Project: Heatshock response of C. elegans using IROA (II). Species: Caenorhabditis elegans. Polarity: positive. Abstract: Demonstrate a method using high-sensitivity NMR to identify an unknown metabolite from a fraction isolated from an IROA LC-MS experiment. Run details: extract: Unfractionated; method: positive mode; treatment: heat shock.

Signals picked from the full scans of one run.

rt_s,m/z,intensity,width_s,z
220,408.0916,1.0e6,6,-
220,240.2198,8.1e5,4,-
220,241.2232,7.6e5,4,-
220,233.1965,7.1e5,4,-
220,409.0951,6.4e5,4,-
220,419.1285,5.8e5,4,-
221,105.1104,7.0e5,52,-
222,143.9969,3.3e6,71,-
222,184.9856,2.5e6,71,-
222,172.9773,1.5e6,38,-
222,158.9614,1.5e6,69,-
222,155.0468,1.2e6,5,-
222,88.0232,1.2e6,38,-
222,128.9508,1.1e6,47,-
222,185.9849,1.1e6,54,-
222,223.9884,1.0e6,74,-
222,200.1394,8.6e5,4,-
222,206.1595,8.1e5,4,-
222,203.1495,7.6e5,4,-
222,205.1574,7.5e5,7,-
222,201.1427,6.1e5,3,-
223,194.0744,7.7e6,5,-
223,193.0711,3.2e6,4,-
223,210.0483,3.0e6,4,-
223,70.0127,2.2e6,31,-
223,365.1596,2.2e6,4,-
223,364.1561,1.5e6,4,-
223,270.2180,1.2e6,5,-
223,209.0450,1.2e6,4,-
223,269.2148,1.1e6,4,-
223,262.1914,8.9e5,4,-
223,186.9811,8.9e5,70,-
224,188.0543,6.9e6,6,-
224,173.0895,3.2e6,4,-
224,359.1393,3.2e6,4,-
224,189.0576,2.2e6,6,-
224,204.0283,2.2e6,6,-
224,184.1445,1.8e6,10,-
224,191.1679,1.6e6,11,-
224,186.1512,1.5e6,10,-
224,168.0726,1.4e6,5,-
224,185.1478,1.1e6,10,-
224,190.1646,7.2e5,9,-
224,205.0316,6.7e5,6,-
224,193.1747,6.3e5,10,-
224,192.0677,5.9e5,4,-
224,187.1544,5.6e5,5,-
225,238.0934,1.7e6,4,-
225,122.0193,1.6e6,47,-
225,192.1713,7.5e5,10,-
226,249.1815,1.6e6,20,-
226,115.9642,6.1e5,25,-
226,158.0029,5.9e5,20,-
226,331.0738,5.9e5,8,-
227,315.6118,8.0e6,8,-
227,316.1135,8.0e6,8,1
227,310.5950,6.9e6,8,-
227,316.6153,6.0e6,8,2
227,315.1101,5.6e6,8,-
227,314.6084,4.4e6,8,-
227,310.0935,3.3e6,8,-
227,314.1069,2.7e6,8,-
227,623.1933,2.0e6,7,1
227,622.1899,1.9e6,7,-
227,313.6058,1.9e6,8,-
227,309.5920,1.7e6,7,-
227,621.1868,1.4e6,7,-
227,613.1598,1.3e6,8,-
227,614.1630,1.3e6,7,1
227,294.2233,1.3e6,4,-
227,130.0500,1.2e6,17,-
227,309.0908,1.2e6,7,-
227,267.1451,1.1e6,4,-
227,288.2030,9.4e5,4,-
227,313.0971,8.5e5,8,-
227,630.2171,7.5e5,7,-
227,631.2205,7.4e5,7,-
227,206.1142,6.5e5,14,-
227,620.1834,6.4e5,7,-
227,317.6129,6.4e5,7,-
227,629.2132,6.0e5,7,-
227,632.2233,5.7e5,7,1
229,251.1881,6.8e6,16,-
229,243.1613,4.5e6,16,-
230,156.0783,7.2e6,4,-
230,245.1608,3.4e6,3,-
230,250.1849,3.1e6,20,-
230,201.0083,3.1e6,40,-
230,139.0503,2.6e6,12,-
230,248.1781,2.2e6,19,-
230,155.0749,1.4e6,4,-
230,121.0397,1.3e6,11,-
230,150.0143,1.2e6,27,-
230,131.9743,1.1e6,59,-
230,132.1309,8.3e5,10,-
230,247.1673,8.2e5,4,-
230,120.0237,6.9e5,31,-
230,132.0037,6.0e5,24,-
230,272.2257,5.3e5,21,-
231,90.5259,8.8e6,29,-
231,113.9638,7.4e6,85,-
231,125.9863,7.0e6,78,1
231,170.0654,5.5e6,4,-
231,222.1965,4.7e6,4,-
231,199.0882,3.7e6,4,-
231,229.2199,3.4e6,4,1
231,198.0850,2.7e6,6,-
231,223.1998,1.8e6,4,-
231,99.5312,1.4e6,21,-
231,99.5124,1.3e6,23,-
231,125.1074,9.4e5,9,-
231,241.1413,8.9e5,3,-
232,223.1555,5.7e6,4,-
232,231.1451,3.7e6,3,-
232,163.0615,2.8e6,6,-
232,170.0848,2.0e6,4,-
232,232.1483,1.5e6,4,-
232,181.9884,5.9e5,24,-
232,100.5100,5.9e5,21,-
232,97.5145,5.4e5,22,-
232,111.9684,5.4e5,29,-
233,195.1153,5.8e6,4,-
233,193.1086,5.8e6,4,-
233,112.0506,3.9e6,6,-
233,231.1257,3.7e6,3,-
233,222.1523,3.1e6,4,-
233,258.1086,2.0e6,4,-
233,164.0650,1.6e6,7,-
233,259.1120,1.0e6,4,-
233,115.0605,9.8e5,3,-
234,221.0921,6.9e6,3,-
234,232.1291,6.1e6,4,-
234,380.0742,6.0e6,3,-
234,393.1177,4.0e6,3,-
234,165.0685,3.9e6,7,-
234,392.1144,3.9e6,3,-
234,381.0776,3.8e6,3,-
234,276.1311,3.5e6,3,-
234,175.1191,2.7e6,5,-
234,198.1603,2.3e6,4,-
234,203.0813,2.2e6,7,-
234,141.0785,2.1e6,6,-
234,205.1836,2.1e6,4,-
234,136.0619,2.0e6,7,-
234,200.1668,1.5e6,3,-
234,181.1391,1.4e6,11,-
234,120.0809,1.3e6,6,-
234,128.1076,1.2e6,6,-
234,162.0992,1.1e6,4,-
234,102.1278,9.8e5,13,-
234,176.1224,8.6e5,10,-
234,84.0783,8.3e5,15,-
234,180.1358,7.8e5,13,-
234,127.1044,5.9e5,4,-
234,91.0276,5.3e5,26,-
235,162.0584,4.6e6,7,-
235,174.1238,1.4e6,4,-
235,108.0809,1.3e6,11,-
235,115.0867,7.3e5,7,-
235,116.1435,5.7e5,10,-
236,164.1297,6.3e6,3,-
236,181.0950,3.6e6,4,-
236,194.1177,3.5e6,4,-
236,163.1264,3.4e6,4,-
236,291.0701,3.0e6,3,-
236,301.1036,2.4e6,3,-
236,300.1003,1.4e6,4,-
236,199.1806,8.8e5,5,-
236,307.0443,6.4e5,4,-
236,186.1126,6.1e5,5,-
237,156.1385,2.9e6,8,-
237,110.5218,7.9e5,8,-
237,261.1448,7.5e5,7,-
238,160.0970,4.4e6,4,-
238,150.0858,1.7e6,3,-
238,204.1425,8.5e5,7,-
238,206.1492,7.8e5,7,-
238,267.1648,7.7e5,4,-
238,208.1559,6.7e5,5,-
238,149.0827,5.8e5,8,-
238,212.1693,5.4e5,5,-
240,186.1083,8.8e6,4,-
240,262.1650,8.6e6,4,-
240,181.0915,6.4e6,4,-
240,274.2051,6.2e6,4,-
240,263.1683,5.5e6,4,-
240,273.2018,5.0e6,4,-
240,186.0809,3.1e6,4,-
240,144.0658,2.4e6,8,-
240,272.1985,2.2e6,4,-
240,203.1392,2.0e6,8,-
240,202.1305,1.6e6,4,-
240,209.1592,1.5e6,7,-
240,202.0701,1.4e6,3,-
240,336.5322,1.2e6,3,-
240,201.1272,1.1e6,4,-
240,244.1136,7.6e5,4,-
240,195.1071,7.6e5,4,-
240,238.0936,6.3e5,4,-
241,194.1038,1.9e6,5,-
241,189.1235,9.4e5,4,-
241,102.5355,9.3e5,7,-
241,204.0869,5.6e5,5,-
242,119.0312,1.9e6,3,-
242,83.0857,7.4e5,3,-
243,99.0443,3.6e6,4,-
243,393.1185,2.9e6,4,-
243,127.0756,2.3e6,4,-
243,391.1117,1.9e6,4,-
243,152.0571,1.4e6,4,-
243,110.5219,1.0e6,5,-
243,187.1444,9.9e5,4,-
243,390.1083,9.9e5,4,-
243,215.1394,7.3e5,4,-
243,145.0691,7.2e5,8,-
244,380.0749,5.0e6,4,-
244,81.5206,3.7e6,23,-
244,392.1151,3.2e6,4,-
244,381.0783,3.0e6,4,1
245,122.5472,4.7e6,12,-
245,83.0603,3.5e6,19,-
245,89.5068,3.4e6,19,-
245,111.5494,6.2e5,23,-
246,146.0811,2.3e6,9,-
246,161.0734,2.3e6,3,-
246,154.0499,1.8e6,3,-
246,155.0536,7.5e5,6,-
246,127.0672,7.5e5,9,-
246,160.0700,7.2e5,6,-
247,277.2020,4.4e6,4,-
247,283.2220,3.5e6,4,-
247,278.2053,3.3e6,3,-
247,245.1494,2.5e6,3,-
247,290.2453,2.5e6,3,-
247,291.2487,2.4e6,4,-
247,289.2420,1.3e6,3,-
248,124.0940,8.7e6,3,-
248,132.0524,8.3e6,3,-
248,139.0758,7.9e6,4,-
248,114.0725,7.2e6,3,-
248,209.0917,6.9e6,4,-
248,219.1250,6.6e6,3,-
248,118.0650,6.4e6,3,-
248,107.0490,6.2e6,3,-
248,124.0851,5.3e6,4,-
248,190.0857,4.9e6,4,-
248,156.0830,4.3e6,4,-
248,176.1227,4.3e6,4,-
248,199.1158,3.7e6,3,-
248,151.0659,3.1e6,3,-
248,98.0770,2.9e6,3,-
248,153.1884,2.8e6,7,-
248,109.0742,2.8e6,3,-
248,129.1041,2.7e6,5,-
248,210.0945,2.6e6,4,-
248,113.0691,2.5e6,3,-
248,198.1130,2.5e6,3,-
248,77.0381,2.4e6,3,-
248,191.0892,2.4e6,3,-
248,91.0537,2.2e6,3,-
248,328.1387,2.2e6,4,-
248,343.1894,2.1e6,4,-
248,329.1423,2.0e6,4,-
248,129.0913,1.6e6,3,-
248,147.1684,1.4e6,5,-
248,259.0685,1.4e6,4,-
248,266.0109,8.5e5,4,-
248,101.0706,7.4e5,8,-
248,342.1855,7.1e5,5,-
248,360.2011,6.3e5,4,-
249,105.0924,5.5e6,3,-
249,119.0685,1.7e6,5,-
249,275.0406,6.5e5,5,-
249,216.1428,5.8e5,9,-
251,158.1176,2.4e6,3,-
251,237.0872,9.4e5,3,-
251,152.1070,8.3e5,5,-
251,84.0883,8.2e5,7,-
252,85.0841,8.6e6,49,-
252,81.5205,4.6e6,5,-
252,89.5067,4.6e6,10,-
252,384.1147,3.6e6,3,-
252,102.0914,3.5e6,41,-
252,142.0626,3.2e6,4,-
252,82.0652,2.6e6,43,-
252,167.1173,2.0e6,6,-
252,183.0632,1.2e6,8,-
252,273.1732,7.4e5,5,-
253,212.1492,3.1e6,4,-
253,80.0495,2.8e6,47,-
253,143.0703,2.1e6,8,-
253,199.1441,1.3e6,10,-
253,133.0858,1.2e6,4,-
253,111.5494,7.8e5,16,-
253,123.0487,6.0e5,9,-
254,243.0263,3.2e6,4,-
254,98.9842,2.5e6,4,-
254,249.0464,2.3e6,4,-
254,122.0577,1.5e6,14,-
254,242.0348,8.1e5,24,-
255,231.0838,5.0e6,4,-
255,209.1021,1.1e6,5,-
255,136.0393,9.6e5,12,-
255,127.0755,7.3e5,29,-
255,121.1223,5.8e5,11,-
256,224.1314,7.6e6,3,-
256,249.1232,6.3e6,3,-
256,170.5626,3.2e6,3,-
256,202.1074,1.8e6,3,-
256,206.1389,1.5e6,4,-
256,130.0652,9.9e5,14,-
256,85.0778,6.9e5,38,-
257,208.1459,7.9e6,3,-
257,203.1204,7.2e6,3,-
257,199.1157,7.2e6,4,-
257,179.0703,5.2e6,3,-
257,246.1536,5.1e6,3,-
257,237.1234,4.9e6,3,-
257,188.1006,4.9e6,3,-
257,154.1339,4.9e6,4,-
257,144.1025,4.8e6,4,-
257,136.0758,4.8e6,4,-
257,443.1740,4.7e6,3,-
257,207.1425,4.3e6,3,-
257,428.1236,4.1e6,3,-
257,161.1574,3.8e6,4,-
257,444.1775,3.7e6,3,-
257,200.1190,3.4e6,4,1
257,238.1267,3.2e6,3,-
257,143.0993,2.6e6,4,-
257,442.1706,2.5e6,3,-
257,187.0974,2.4e6,3,-
257,245.1502,2.4e6,3,-
257,240.1334,2.2e6,3,-
257,137.0791,2.0e6,3,-
257,137.0598,2.0e6,4,-
257,155.1373,1.7e6,4,-
257,144.0832,1.7e6,6,-
257,160.1541,1.7e6,4,-
257,249.1636,1.6e6,3,-
257,239.1301,1.5e6,5,-
257,162.1032,8.5e5,4,-
257,201.1132,6.1e5,5,-
258,101.0728,5.9e5,9,-
258,131.0549,5.7e5,10,-
259,310.1592,7.1e6,5,-
259,161.1001,2.8e6,7,-
259,115.0866,1.2e6,5,-
259,209.1592,9.9e5,4,-
259,179.1544,8.2e5,5,-
259,84.0785,6.8e5,25,-
259,136.1121,6.5e5,11,-
259,168.1236,6.4e5,7,-
259,100.0487,5.8e5,13,-
259,183.1677,5.7e5,3,-
260,159.0846,6.9e6,5,-
260,163.0980,6.4e6,5,-
260,165.1048,3.3e6,5,-
260,161.0913,2.9e6,5,-
260,180.0632,2.9e6,5,-
260,164.1014,2.9e6,5,-
260,162.0946,2.7e6,5,-
260,182.0700,2.1e6,5,-
260,163.1068,1.9e6,7,-
260,112.0757,1.6e6,7,-
260,203.1391,1.4e6,4,-
260,181.0665,1.4e6,5,-
260,185.0801,1.3e6,5,-
260,114.0825,1.2e6,5,-
260,166.1169,1.1e6,7,-
260,84.0834,7.9e5,12,-
260,116.0892,7.8e5,5,-
260,140.0707,7.4e5,5,-
260,113.0791,6.6e5,7,-
260,164.1102,6.0e5,9,-
260,189.1235,5.9e5,3,-
260,70.0653,5.9e5,8,-
260,187.0869,5.9e5,5,-
260,183.0733,5.4e5,4,-
261,233.1577,7.8e6,3,1
261,241.1845,4.9e6,3,-
261,89.5068,4.6e6,6,-
261,282.2176,2.7e6,4,-
261,176.0741,2.7e6,4,-
261,179.0841,2.1e6,4,1
261,289.2410,1.8e6,4,-
261,239.1778,1.7e6,3,-
261,240.1812,1.5e6,4,-
261,238.1745,8.2e5,3,-
261,182.1629,7.6e5,8,-
261,177.0774,7.6e5,4,-
261,170.0812,7.1e5,3,-
261,129.1023,7.0e5,4,-
261,146.1176,6.2e5,10,-
262,187.1442,8.4e6,3,-
262,243.1831,4.8e6,3,-
262,127.0680,1.6e6,5,-
262,178.1260,1.6e6,3,-
262,257.0995,1.4e6,4,-
262,392.1144,1.3e6,4,-
